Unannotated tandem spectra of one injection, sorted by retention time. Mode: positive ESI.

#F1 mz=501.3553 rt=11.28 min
Vs, >60% | 501.3595
S, 25-60% | 499.3860
M, 5-25% | 65.9127, 121.0649, 137.1029, 145.0237, 177.0522, 188.9182, 202.9877, 218.0835, 260.1634, 272.1413, 273.1259, 273.1772, 281.1722, 287.1460, 296.1709, 302.1462, 302.2326, 307.0690, 310.3520, 332.0806, 335.2504, 345.0384, 357.2161, 362.2851, 481.1322, 499.3694

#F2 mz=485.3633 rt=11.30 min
Vs, >60% | 485.3626
M, 5-25% | 177.0567, 205.1627, 482.3745, 482.8350, 483.3630
W, <5% | 70.0971, 135.1157, 136.0833, 151.0740, 180.1006, 186.0651, 196.1863, 201.1215, 260.1781, 261.2225, 262.1228, 265.2125, 268.9084, 273.9944, 293.1891, 315.2392, 321.2763, 337.3141, 355.2451, 359.1335, 437.2137, 465.2731

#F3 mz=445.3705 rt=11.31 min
Vs, >60% | 165.0921
M, 5-25% | 137.0967, 166.0957, 177.0927, 203.1063
W, <5% | 109.1026, 119.0856, 122.0707, 135.1101, 149.0968, 149.1369, 151.0767, 159.0124, 159.1137, 179.0736, 187.0788, 189.0918, 189.1292, 191.1088, 203.1332, 204.1136, 205.1214, 217.1250, 221.1174, 230.1587, 231.1364, 263.2730, 443.3184

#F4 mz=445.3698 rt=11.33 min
Vs, >60% | 165.0914
M, 5-25% | 137.0958, 149.0966, 166.0937, 191.1066, 203.1068, 231.1409, 427.3568
W, <5% | 91.0588, 109.0005, 109.0987, 136.0790, 150.0954, 151.0731, 161.1352, 163.1437, 165.0609, 167.0971, 175.1224, 177.0917, 177.1255, 189.1246, 189.1633, 204.1122, 221.1261, 222.1301, 285.1797, 415.3600

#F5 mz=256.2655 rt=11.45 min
Vs, >60% | 256.2671
M, 5-25% | 66.9564, 102.0952, 116.1109, 117.9559, 127.0606, 130.1283, 145.1000, 145.9033, 148.1206, 153.1362, 156.8905, 159.0089, 167.0744, 174.9081, 176.9937, 177.0889, 183.1391, 189.8875, 198.9952, 201.1345, 210.8827, 210.9289, 212.0678, 213.0764, 213.2447, 229.9332, 234.9975

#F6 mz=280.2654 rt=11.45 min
Vs, >60% | 149.0243
M, 5-25% | 106.0779, 107.0869, 109.1004, 119.0916, 125.0654, 135.1125, 142.0845, 149.0607, 150.0257, 153.0255, 167.9285, 168.1424, 168.9346, 181.1619, 189.9341, 193.0644, 194.0738, 201.8682, 203.1050, 220.1236, 224.2122, 229.0299, 234.1390, 239.0892, 240.1508, 241.1622, 280.2669

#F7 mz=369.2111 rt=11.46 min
Vs, >60% | 369.2114
M, 5-25% | 95.0859, 101.9788, 104.9183, 111.1153, 117.9625, 122.1110, 123.1235, 135.0451, 136.1116, 140.9874, 141.9686, 147.1160, 162.9889, 172.9929, 173.1409, 175.0108, 189.0121, 216.9904, 218.0642, 223.1362, 251.1479, 251.1810, 253.0036, 261.0596, 309.2271, 327.2348, 351.1707

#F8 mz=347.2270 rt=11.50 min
Vs, >60% | 115.0217, 143.0175
S, 25-60% | 89.0029, 105.0019, 119.0151, 133.0321, 144.0214
M, 5-25% | 56.9755, 90.0074, 95.0876, 119.0311, 123.0946, 135.0513, 137.0661, 137.1289, 149.1289, 160.9395, 161.0273, 163.0292, 170.0575, 175.1129, 199.1180, 219.1188, 262.8961, 273.1892, 279.0952, 296.1240, 309.2241

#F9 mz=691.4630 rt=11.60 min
Vs, >60% | 691.4672
M, 5-25% | 95.0276, 103.0381, 177.1135, 177.2237, 188.1002, 202.0771, 208.0976, 219.1395, 247.1034, 286.2035, 311.1942, 321.2254, 333.2384, 335.2553, 338.0929, 377.3467, 391.1927, 397.1617, 401.2126, 401.2731, 409.1107, 504.4577, 638.7204, 648.5237, 673.4618, 689.4301, 689.4952

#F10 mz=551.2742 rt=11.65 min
Vs, >60% | 551.2726
S, 25-60% | 523.2760
M, 5-25% | 423.2586, 463.2213, 495.2840, 524.2814
W, <5% | 219.0628, 421.2590, 422.2179, 422.2487, 424.2658, 435.2271, 436.2185, 449.2370, 451.2494, 451.2713, 477.2397, 478.2329, 480.2582, 494.2345, 496.2888, 497.2929, 505.2633, 521.2677, 522.2327, 525.2790, 533.2482, 549.2554

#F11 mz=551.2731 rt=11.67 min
Vs, >60% | 551.2724
S, 25-60% | 523.2762
M, 5-25% | 463.2195, 495.2802, 524.2787
W, <5% | 121.1050, 133.0869, 394.2094, 421.2085, 422.2540, 423.2572, 424.2647, 435.2277, 436.2228, 449.1921, 449.2379, 450.2470, 451.2542, 451.2808, 452.2559, 452.2866, 464.2184, 494.2352, 496.2849, 522.2757, 525.2756, 533.2552, 549.2484

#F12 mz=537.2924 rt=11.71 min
Vs, >60% | 537.2909
S, 25-60% | 509.2985
M, 5-25% | 437.2697, 449.2384, 508.2529, 509.3768, 510.2960, 522.2621
W, <5% | 163.1843, 203.2261, 241.1340, 303.0399, 407.2177, 409.2317, 422.2491, 435.2085, 435.2638, 436.2665, 438.2751, 450.2445, 463.2524, 463.2852, 464.2671, 494.2692, 511.3073, 521.2723, 523.2718, 535.3348

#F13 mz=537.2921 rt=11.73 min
Vs, >60% | 537.2925
S, 25-60% | 509.2975
M, 5-25% | 422.2472, 437.2724, 510.3005, 522.2695
W, <5% | 407.2296, 408.2270, 421.2465, 423.2562, 435.2496, 436.2137, 436.2667, 438.2788, 439.2926, 449.2404, 450.2374, 463.2507, 464.2623, 466.3036, 493.2405, 494.2756, 507.2580, 508.2547, 511.3031, 521.2653, 523.2754, 524.2792

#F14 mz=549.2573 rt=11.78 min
Vs, >60% | 549.2567
M, 5-25% | 490.2429, 521.2599
W, <5% | 134.0995, 358.2055, 409.2005, 421.2137, 448.2294, 449.2441, 461.2239, 462.2459, 475.2213, 476.2221, 477.2713, 491.2401, 491.2535, 492.2377, 493.2665, 495.2858, 505.2600, 506.2439, 519.2230, 522.2663, 523.2755, 524.2880, 533.6071, 534.2353, 547.5037

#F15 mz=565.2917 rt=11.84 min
Vs, >60% | 565.2888
M, 5-25% | 105.0756, 133.1073, 150.1410, 155.0270, 168.1098, 188.1054, 200.0995, 231.1374, 235.1054, 251.2435, 260.2072, 264.8870, 279.2366, 284.2447, 333.2443, 393.7369, 394.2852, 396.2456, 422.2313, 436.2204, 473.1781, 507.2498, 523.3089, 533.2683, 536.2658, 537.1868, 560.4270

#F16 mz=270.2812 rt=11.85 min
Vs, >60% | 270.2809
M, 5-25% | 97.0671, 111.0806, 119.0840, 121.1011, 123.0844, 131.0854, 145.1088, 146.1370, 147.0926, 147.1215, 161.0793, 171.1803, 173.0449, 173.0972, 175.1396, 181.0986, 185.8887, 188.9993, 191.1451, 201.1577, 205.0163, 213.1327, 215.1864, 252.2654, 256.2082, 258.2020, 258.2086

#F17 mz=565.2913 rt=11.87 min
Vs, >60% | 565.2869
M, 5-25% | 96.0342, 125.0369, 129.0664, 133.0818, 149.0321, 151.1165, 161.0512, 163.1061, 166.0463, 256.2109, 279.2373, 311.1639, 317.9858, 323.2177, 367.2613, 373.2280, 391.2552, 397.3235, 407.2971, 447.1310, 492.2216, 506.1667, 507.2453, 508.2718, 529.3914, 562.3475, 563.1208

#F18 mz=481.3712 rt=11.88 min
Vs, >60% | 481.3749
M, 5-25% | 103.0558, 105.0754, 107.0488, 118.9666, 125.0324, 135.0819, 141.0184, 161.0966, 168.0167, 186.0727, 189.0099, 189.1848, 195.1059, 234.1002, 251.1863, 269.1937, 275.9243, 293.2298, 345.2399, 361.1727, 373.2280, 397.2940, 437.2581, 451.3629, 452.3721, 455.1443, 479.3429

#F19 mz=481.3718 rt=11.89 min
Vs, >60% | 481.3711
S, 25-60% | 451.3618
M, 5-25% | 105.0672, 127.0699, 164.1510, 167.1057, 195.0197, 209.1117, 212.0829, 246.0991, 247.1355, 253.1400, 274.9377, 280.2266, 310.2773, 321.2906, 340.2246, 383.3023, 399.2217, 421.3673, 452.3495, 453.3499, 457.7217, 464.2130, 479.3490, 479.4284
W, <5% | 133.1069, 163.1085

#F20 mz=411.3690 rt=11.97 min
Vs, >60% | 123.1186, 135.1181, 161.1350, 175.1508, 177.1662, 191.1802, 203.1815
S, 25-60% | 105.0718, 107.0869, 109.1031, 119.0876, 121.1022, 133.1033, 147.1194, 149.1344, 159.1174, 173.1336, 189.1672, 201.1680, 204.1834, 215.1813, 217.1980, 243.2152, 393.3534, 411.3688
M, 5-25% | 95.0872, 190.1716, 231.2167

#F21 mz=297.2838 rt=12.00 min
Vs, >60% | 107.0868, 121.1032, 135.1192, 149.1342
S, 25-60% | 95.0868, 97.0667, 109.1025, 111.1185, 163.1499, 177.1647, 247.2441
M, 5-25% | 91.0559, 93.0717, 97.1038, 105.0717, 108.0912, 111.0820, 122.1044, 125.0988, 136.1226, 139.1147, 150.1361, 153.1290, 167.1454, 181.1614, 191.1832, 205.1983, 265.2559

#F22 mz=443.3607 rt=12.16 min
Vs, >60% | 149.0988
M, 5-25% | 150.1024, 165.0936, 205.1251, 427.3634
W, <5% | 95.9491, 105.0706, 119.0886, 120.0886, 123.1443, 135.1149, 160.1200, 166.0960, 175.1146, 177.0874, 191.1139, 203.1117, 217.1351, 219.1463, 226.8110, 231.1351, 245.1498, 266.1315, 348.0364, 399.3259, 409.3454, 424.3386, 443.3596

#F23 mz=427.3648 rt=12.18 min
Vs, >60% | 165.0931
M, 5-25% | 107.0864, 119.0875, 121.1021, 133.1057, 135.1168, 145.1029, 147.1212, 149.0967, 159.1209, 161.1341, 163.1157, 163.1518, 166.0969, 175.1502, 177.0953, 177.1653, 187.1516, 189.1673, 191.1115, 201.1642, 203.1092, 203.1486, 203.1813, 205.1268, 215.1810, 219.1424, 269.2352

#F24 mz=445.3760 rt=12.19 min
Vs, >60% | 149.0987, 165.0932
S, 25-60% | 177.0930, 205.1239
M, 5-25% | 105.0768, 109.1088, 135.1207, 137.0963, 150.0983, 153.0956, 163.1148, 166.0955, 175.1170, 177.1264, 178.1315, 179.1114, 189.1296, 191.1138, 203.1090, 203.1433, 213.1351, 217.1330, 217.1819, 231.1348, 233.1578, 360.3741, 386.7017, 429.3417

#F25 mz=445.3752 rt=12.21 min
Vs, >60% | 149.0999, 165.0927
S, 25-60% | 205.1211
M, 5-25% | 89.1240, 120.0908, 121.1046, 135.1243, 137.0988, 138.1073, 151.0802, 163.1450, 166.0955, 175.0727, 175.1168, 177.1199, 189.1266, 191.1060, 199.1172, 201.1052, 203.1083, 203.1456, 204.1139, 204.1816, 231.2029, 243.1811, 316.2388, 345.2843, 427.3723

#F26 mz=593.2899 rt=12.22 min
Vs, >60% | 593.2879
M, 5-25% | 120.0799, 139.1137, 145.1037, 161.0521, 180.1065, 181.0992, 224.2171, 287.1435, 303.1748, 309.1212, 318.2604, 325.2596, 341.1765, 343.1588, 346.0370, 350.7899, 353.1953, 365.1479, 380.1588, 429.3367, 453.2657, 470.2708, 475.2592, 476.2614, 529.3896, 533.2686, 535.2723

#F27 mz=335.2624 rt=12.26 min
Vs, >60% | 335.2635
M, 5-25% | 149.0300, 151.1516, 248.9403
W, <5% | 93.0777, 116.9789, 122.0984, 137.0722, 140.9933, 159.1156, 167.0091, 171.0380, 178.0865, 184.1266, 187.1491, 189.1640, 192.1006, 195.1154, 203.8830, 205.1623, 227.0808, 234.9052, 252.9298, 254.8270, 254.8777, 259.1799, 274.9857, 311.1412

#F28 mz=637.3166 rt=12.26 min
Vs, >60% | 581.2535
S, 25-60% | 337.0302, 393.0920, 525.1917, 582.2573, 637.3170
M, 5-25% | 147.1209, 239.0520, 327.2358, 335.2612, 336.2648, 338.0281, 394.0963, 469.1205, 526.1990, 583.2545
W, <5% | 148.1224, 151.0178, 163.0156, 189.1683, 283.1111, 295.1146, 325.2819, 339.0279, 351.1781, 394.1453, 527.1968, 581.3590

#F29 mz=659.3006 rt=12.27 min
Vs, >60% | 659.2997
M, 5-25% | 147.1181, 335.2662, 347.2906, 582.2634
W, <5% | 121.0580, 135.0688, 146.0943, 166.0890, 188.0987, 197.0527, 219.8367, 264.2575, 280.1685, 291.2219, 333.1873, 335.3351, 343.2203, 350.1984, 369.2448, 384.1186, 391.1603, 431.7126, 526.1766, 565.2136, 583.2679, 584.2700, 639.3398

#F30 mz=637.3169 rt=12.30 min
Vs, >60% | 581.2531
S, 25-60% | 337.0278, 393.0901, 525.1896, 582.2535, 637.3156
M, 5-25% | 147.1178, 327.2381, 335.2597, 394.0968, 449.1491, 469.1246, 526.1934, 527.1986, 583.2617
W, <5% | 161.1328, 189.1688, 227.0535, 239.0509, 240.0585, 260.9966, 283.1158, 295.1123, 328.2413, 336.2609, 338.0279, 351.1866, 355.0375

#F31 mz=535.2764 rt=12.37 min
Vs, >60% | 535.2767
M, 5-25% | 476.2612
W, <5% | 433.2346, 447.2252, 448.2653, 461.2328, 462.2470, 463.2888, 464.2949, 477.2626, 478.2812, 492.2603, 493.2581, 506.2323, 507.2790, 508.2819, 520.2480, 521.2599

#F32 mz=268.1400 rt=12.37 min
Vs, >60% | 195.0929, 196.1022, 202.0997, 203.1107, 209.1058, 216.0977, 238.1284
S, 25-60% | 188.0903, 189.0884, 194.0837, 197.1089, 204.1121, 205.1188, 208.1032, 210.1091, 217.1220, 218.1313, 222.1141, 223.1028, 224.1224, 230.1044, 232.1416, 239.1311, 249.1469
M, 5-25% | 211.1146, 219.1425, 225.1421, 233.1156

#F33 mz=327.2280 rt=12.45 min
Vs, >60% | 327.2309
M, 5-25% | 106.0750, 107.0880, 121.1050, 126.1314, 129.0682, 134.9648, 141.1289, 147.1050, 159.1128, 169.1555, 169.1813, 170.9908, 181.1898, 194.1885, 198.1278, 200.9863, 216.8896, 217.8920, 219.0319, 230.1303, 233.2801, 239.8316, 265.0905, 289.1445, 323.7001, 325.1932, 325.2167

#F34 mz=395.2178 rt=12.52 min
Vs, >60% | 158.9914, 170.9922, 173.0083, 174.9898, 184.9857
S, 25-60% | 98.9607, 98.9757, 116.9833, 118.9610, 140.0013, 145.0121, 155.0298, 167.0310, 176.9840, 178.9924, 181.0502, 186.9790, 187.0100, 189.0059, 198.9981, 201.0255, 313.1561, 331.1775
M, 5-25% | 155.0200, 161.0303, 177.0016, 199.0199, 314.1691

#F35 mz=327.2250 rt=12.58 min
Vs, >60% | 327.2270
M, 5-25% | 94.0669, 116.9644, 121.1020, 123.1171, 124.0819, 149.0211, 152.0327, 158.9626, 187.1431, 188.1506, 198.2172, 205.1927, 207.0219, 207.9840, 215.8849, 217.8837, 222.8460, 226.1220, 227.0441, 230.1722, 233.8904, 243.0247, 247.9079, 276.8622, 310.3219, 325.2164, 325.2566

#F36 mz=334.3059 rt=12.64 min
Vs, >60% | 334.3033
M, 5-25% | 75.9785, 95.0871, 96.0392, 107.0886, 109.0988, 110.0775, 119.0843, 123.1223, 135.1167, 137.0917, 140.1053, 140.1375, 142.1131, 151.1121, 154.1195, 166.1152, 168.1325, 168.8707, 169.0490, 170.0480, 204.8845, 205.0211, 215.1211, 233.1149, 236.1959, 256.1140, 261.2190

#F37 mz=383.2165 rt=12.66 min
Vs, >60% | 383.2131
M, 5-25% | 100.1079, 109.0961, 121.0984, 142.9873, 147.0035, 149.0980, 152.9944, 153.1351, 167.0366, 174.9797, 177.1598, 195.1695, 205.2204, 209.1430, 214.2387, 215.0250, 221.0625, 221.2103, 228.8975, 264.8462, 266.2423, 268.2961, 296.3013, 303.3037, 321.3140, 338.3306, 364.1295

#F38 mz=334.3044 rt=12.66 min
Vs, >60% | 334.3026
M, 5-25% | 93.0659, 98.0585, 107.0497, 109.0601, 110.0665, 117.0693, 121.0963, 127.0325, 131.0845, 135.1157, 137.1207, 140.1108, 149.0969, 150.9678, 151.1082, 154.1137, 167.1396, 168.1385, 179.1295, 222.1780, 233.1271, 234.8755, 236.2300, 278.2412, 279.2277, 326.9101, 332.2744

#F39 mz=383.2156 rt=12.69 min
Vs, >60% | 383.2159
M, 5-25% | 95.0831, 119.0951, 121.0970, 123.1133, 135.1107, 141.1249, 153.0457, 163.1415, 167.1386, 172.9893, 173.1070, 175.1082, 176.9886, 186.9762, 214.1946, 303.2996, 303.7512, 306.2715, 313.2015, 321.3004, 321.9257, 338.2114, 338.3138, 338.3466, 375.2925, 376.8575, 381.2150

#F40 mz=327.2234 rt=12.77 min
Vs, >60% | 327.2261
M, 5-25% | 64.0287, 109.0942, 121.0949, 141.1270, 145.1080, 149.0906, 155.0071, 155.0863, 174.9848, 176.9820, 177.0893, 191.1361, 192.8740, 213.9011, 216.8884, 238.8770, 239.1718, 239.8824, 240.1688, 245.8834, 249.2511, 256.2589, 261.9040, 265.2375, 265.8756, 269.1039, 325.2092

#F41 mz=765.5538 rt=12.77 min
Vs, >60% | 357.2710
S, 25-60% | 355.2558
M, 5-25% | 215.1770, 243.1693, 245.1525, 247.1645, 309.2538, 319.2410, 337.2462, 356.2576, 358.2765, 373.2674, 374.2709, 729.5353, 730.5397
W, <5% | 121.0971, 133.0937, 161.1292, 163.1447, 175.1428, 181.1199, 195.1339, 213.1645, 235.1728, 261.1829, 310.2492, 339.2601, 731.5300

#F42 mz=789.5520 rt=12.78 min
Vs, >60% | 787.5356, 789.5486
M, 5-25% | 180.0990, 246.1384, 247.1186, 247.2342, 337.2547, 344.0786, 370.1201, 395.2449, 395.2993, 397.2636, 433.2179, 436.3057, 497.3529, 550.6637, 602.4164, 611.0582, 633.4094, 771.5519, 772.5638, 786.4876, 787.6616
W, <5% | 166.0847, 168.1042, 336.1787, 589.3690, 740.6557

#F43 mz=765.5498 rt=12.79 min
Vs, >60% | 357.2721
S, 25-60% | 355.2555, 356.2611
M, 5-25% | 135.1097, 147.1089, 195.1324, 201.1530, 215.1469, 217.1956, 245.1441, 247.1552, 262.1852, 309.2517, 337.2502, 338.2480, 339.2629, 357.3387, 358.2749, 359.2848, 373.2614, 729.5272, 730.5409
W, <5% | 125.0895, 163.1436, 199.1350, 227.1472, 255.1706, 321.2430

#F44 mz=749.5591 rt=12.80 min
Vs, >60% | 357.2710
S, 25-60% | 358.2752
M, 5-25% | 131.0946, 159.1079, 175.1410, 177.1790, 181.1169, 184.8767, 201.1676, 203.1295, 215.1747, 229.1823, 246.8933, 270.9915, 276.2093, 303.8239, 308.3412, 321.2348, 339.2601, 340.2652, 346.7824, 359.2370, 359.2742, 367.2337, 375.2776, 397.1069, 457.2736, 624.5302

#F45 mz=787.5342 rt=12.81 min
Vs, >60% | 787.5312
M, 5-25% | 115.0711, 169.1029, 186.1263, 189.1568, 198.1405, 215.1673, 227.9986, 233.1083, 250.0800, 264.1021, 277.1351, 300.2863, 319.3239, 357.2727, 358.2682, 359.1579, 373.0892, 392.7853, 395.2537, 396.2359, 403.8253, 415.2769, 427.8638, 447.3377, 545.9619, 627.0512, 785.4937

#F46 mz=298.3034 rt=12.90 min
Vs, >60% | 298.3028
M, 5-25% | 98.9632, 103.0744, 109.1032, 116.1061, 140.0215, 145.1218, 156.9527, 169.1076, 169.1515, 173.0934, 173.9286, 184.8858, 186.1828, 187.0680, 192.8678, 197.0586, 211.8817, 215.8856, 219.8749, 226.0961, 233.8992, 237.1064, 255.1213, 279.2008, 284.2208
W, <5% | 188.1298, 237.1585

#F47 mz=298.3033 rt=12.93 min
Vs, >60% | 298.3041
M, 5-25% | 91.0656, 102.0911, 103.0704, 115.9831, 116.1039, 116.9652, 119.9587, 143.0841, 149.0973, 169.9903, 173.0856, 173.1429, 179.1686, 184.8860, 185.9931, 191.0722, 204.8865, 215.8806, 217.8606, 229.1521, 230.0798, 230.8603, 231.8924, 238.9158, 256.2561, 268.2623, 280.0907

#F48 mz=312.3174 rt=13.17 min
Vs, >60% | 312.3180
M, 5-25% | 97.0638, 115.9611, 116.0981, 129.0647, 131.1233, 135.9606, 144.1363, 145.0470, 147.0817, 148.9316, 156.1363, 158.1521, 163.1124, 167.1019, 169.0009, 172.0769, 182.0903, 187.0944, 189.0025, 227.0676, 253.9785, 256.0697, 271.1566, 284.2799, 294.1128, 296.1856, 310.3026

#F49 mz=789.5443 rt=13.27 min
Vs, >60% | 789.5441
M, 5-25% | 415.2716
W, <5% | 108.0838, 115.0704, 168.0954, 235.1631, 265.1904, 287.1665, 308.1023, 357.2601, 358.2687, 359.2840, 377.9366, 397.2613, 398.2632, 416.2751, 416.2814, 421.2511, 433.2773, 456.2600, 457.1946, 472.9474, 619.6286, 641.9069, 669.2211, 786.4745, 787.5062, 787.5273

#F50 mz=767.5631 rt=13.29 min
Vs, >60% | 357.2700
S, 25-60% | 358.2730
M, 5-25% | 247.1627, 339.2553
W, <5% | 78.9307, 135.1135, 147.1081, 151.1057, 159.1165, 161.1279, 181.1225, 189.1531, 195.1348, 211.1335, 215.1684, 221.1454, 229.1870, 235.1625, 249.1766, 249.2118, 275.1971, 276.1887, 297.2518, 311.2601, 321.2531, 355.2560, 359.2811, 714.5320

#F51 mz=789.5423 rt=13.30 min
Vs, >60% | 789.5453
M, 5-25% | 397.2677, 415.2648, 787.5120
W, <5% | 161.1229, 177.1031, 184.0606, 196.0014, 235.1655, 313.1390, 314.1670, 315.1436, 357.1199, 358.2695, 371.1612, 386.1331, 398.2556, 415.3308, 433.1889, 433.2873, 462.2052, 462.3590, 471.1884, 547.6912, 573.9608, 721.1260, 785.5875, 786.5379

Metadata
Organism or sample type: Homo sapiens
MS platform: maXis
Study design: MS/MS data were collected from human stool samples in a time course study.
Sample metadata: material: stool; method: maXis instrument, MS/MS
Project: Human Stool Study from Human Stool
Keywords: Human, Time Course, Stool
Accession: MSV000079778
